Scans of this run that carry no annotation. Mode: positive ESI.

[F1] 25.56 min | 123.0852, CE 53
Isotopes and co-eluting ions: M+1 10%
MZ | I(rel)
--- | ---
98.6412 | 61.6
96.0448 | 68.5
80.0498 | 100.0
71.3751 | 56.0
70.8167 | 53.2
69.1552 | 53.7
69.0612 | 66.5
68.1042 | 57.8
61.8307 | 49.3
59.1317 | 58.3
56.3004 | 48.2

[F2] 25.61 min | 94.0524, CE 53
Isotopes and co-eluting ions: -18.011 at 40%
MZ | I(rel)
--- | ---
90.2274 | 81.6
79.7234 | 80.0
56.7904 | 71.4
54.0342 | 78.6
52.2619 | 100.0

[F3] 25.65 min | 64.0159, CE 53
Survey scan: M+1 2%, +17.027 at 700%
MZ | I(rel)
--- | ---
59.6750 | 97.2
55.1195 | 100.0
53.0207 | 82.7

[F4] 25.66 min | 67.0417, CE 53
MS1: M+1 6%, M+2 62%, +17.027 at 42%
MZ | I(rel)
--- | ---
67.0379 | 19.2
67.0295 | 100.0
66.0343 | 73.6

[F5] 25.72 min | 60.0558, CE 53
MZ | I(rel)
--- | ---
60.0812 | 29.8
60.0561 | 100.0
60.0449 | 24.0

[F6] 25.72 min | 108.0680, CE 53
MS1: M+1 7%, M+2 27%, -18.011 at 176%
MZ | I(rel)
--- | ---
93.8174 | 100.0
77.4454 | 85.4
73.4595 | 93.8
63.7717 | 87.4
56.1113 | 80.2
50.0979 | 81.8

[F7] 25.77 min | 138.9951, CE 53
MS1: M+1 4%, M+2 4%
MZ | I(rel)
--- | ---
134.7530 | 89.4
108.5818 | 94.3
76.5643 | 100.0
60.0157 | 83.7

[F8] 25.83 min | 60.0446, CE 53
MZ | I(rel)
--- | ---
60.0812 | 29.2
60.0561 | 100.0
60.0448 | 23.8

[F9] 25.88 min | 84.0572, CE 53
MZ | I(rel)
--- | ---
56.0499 | 100.0

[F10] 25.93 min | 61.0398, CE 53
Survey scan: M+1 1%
MZ | I(rel)
--- | ---
61.0401 | 100.0
57.1374 | 1.2

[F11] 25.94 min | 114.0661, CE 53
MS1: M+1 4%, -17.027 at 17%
MZ | I(rel)
--- | ---
114.0666 | 100.0
85.8173 | 17.2
64.3975 | 17.2
62.6481 | 16.1
54.1009 | 14.4

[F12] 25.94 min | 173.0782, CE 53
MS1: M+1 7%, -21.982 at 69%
MZ | I(rel)
--- | ---
149.9298 | 51.0
86.0966 | 100.0
68.9788 | 46.4
66.0344 | 43.6
60.0608 | 46.4

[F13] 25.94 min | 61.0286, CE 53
MZ | I(rel)
--- | ---
56.7980 | 100.0

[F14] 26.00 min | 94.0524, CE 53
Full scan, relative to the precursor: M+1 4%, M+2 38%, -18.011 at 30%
MZ | I(rel)
--- | ---
91.9499 | 100.0
89.5891 | 94.5
88.8082 | 85.5
62.5805 | 90.5
54.9360 | 69.0
54.2204 | 67.1
54.0342 | 80.4

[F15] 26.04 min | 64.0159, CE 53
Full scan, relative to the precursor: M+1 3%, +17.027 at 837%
MZ | I(rel)
--- | ---
64.0186 | 100.0
53.0160 | 40.8

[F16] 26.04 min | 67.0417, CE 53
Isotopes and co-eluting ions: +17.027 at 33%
MZ | I(rel)
--- | ---
67.0420 | 100.0
61.6829 | 90.6
56.1220 | 89.9

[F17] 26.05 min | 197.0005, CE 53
MZ | I(rel)
--- | ---
187.2418 | 49.6
164.5607 | 49.1
148.3351 | 43.9
148.3045 | 47.0
116.4073 | 46.3
92.7304 | 39.9
85.9984 | 41.3
73.6138 | 43.1
72.9372 | 100.0
71.4776 | 36.7
57.5663 | 37.3
57.4097 | 32.4
50.2626 | 35.6

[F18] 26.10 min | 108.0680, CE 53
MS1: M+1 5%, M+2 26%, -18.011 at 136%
MZ | I(rel)
--- | ---
105.9352 | 90.4
104.5141 | 82.1
103.7877 | 100.0
97.1400 | 69.1
96.6754 | 68.7
66.1214 | 72.7
62.2882 | 75.9
50.8541 | 69.6

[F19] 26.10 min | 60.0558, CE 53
MZ | I(rel)
--- | ---
60.0561 | 100.0
56.9970 | 0.5

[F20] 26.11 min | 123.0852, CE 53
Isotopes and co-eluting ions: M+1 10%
MZ | I(rel)
--- | ---
96.0448 | 79.9
80.0498 | 100.0
75.0652 | 48.0
64.0135 | 36.1

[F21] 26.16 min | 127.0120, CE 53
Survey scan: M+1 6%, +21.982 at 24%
MZ | I(rel)
--- | ---
119.0014 | 74.2
95.0947 | 81.3
89.0389 | 100.0
66.0733 | 75.1

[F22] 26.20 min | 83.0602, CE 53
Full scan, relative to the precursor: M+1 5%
MZ | I(rel)
--- | ---
56.0500 | 100.0

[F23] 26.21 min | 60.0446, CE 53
MZ | I(rel)
--- | ---
60.0812 | 26.6
60.0561 | 100.0
60.0448 | 22.2

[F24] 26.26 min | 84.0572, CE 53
MZ | I(rel)
--- | ---
56.0499 | 100.0
52.0070 | 33.1

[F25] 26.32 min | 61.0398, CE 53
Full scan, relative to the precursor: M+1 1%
MZ | I(rel)
--- | ---
61.0401 | 100.0
58.8880 | 1.3
52.1137 | 1.3

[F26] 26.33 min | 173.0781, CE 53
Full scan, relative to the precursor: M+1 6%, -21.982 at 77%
MZ | I(rel)
--- | ---
88.0363 | 41.7
86.0966 | 100.0
81.9539 | 39.8
74.9418 | 49.0

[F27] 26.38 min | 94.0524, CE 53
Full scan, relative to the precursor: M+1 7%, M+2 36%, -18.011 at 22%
MZ | I(rel)
--- | ---
91.3234 | 100.0
66.9108 | 86.5

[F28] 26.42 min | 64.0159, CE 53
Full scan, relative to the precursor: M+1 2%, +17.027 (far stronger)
MZ | I(rel)
--- | ---
64.0186 | 100.0
61.6325 | 59.5
58.7660 | 61.2
51.7339 | 60.1

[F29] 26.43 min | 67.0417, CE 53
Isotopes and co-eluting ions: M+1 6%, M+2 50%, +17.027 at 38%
MZ | I(rel)
--- | ---
62.1153 | 100.0
54.4502 | 98.3

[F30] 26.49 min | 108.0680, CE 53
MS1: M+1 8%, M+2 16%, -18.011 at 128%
MZ | I(rel)
--- | ---
89.6726 | 99.6
82.2785 | 97.2
81.8462 | 89.6
73.9565 | 89.5
62.0859 | 100.0
55.8966 | 82.0
54.3383 | 91.0
53.2819 | 88.9
52.1127 | 75.6
50.6272 | 83.7

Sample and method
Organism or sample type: Rattus norvegicus
Instrument: Thermo Q Exactive Orbitrap
Treatment: fluoxetine
Material: serum
Dose: 15 mg/kg/day
Time: 3 weeks treatment
Health: control (group housed)
Sample: group: Control
Data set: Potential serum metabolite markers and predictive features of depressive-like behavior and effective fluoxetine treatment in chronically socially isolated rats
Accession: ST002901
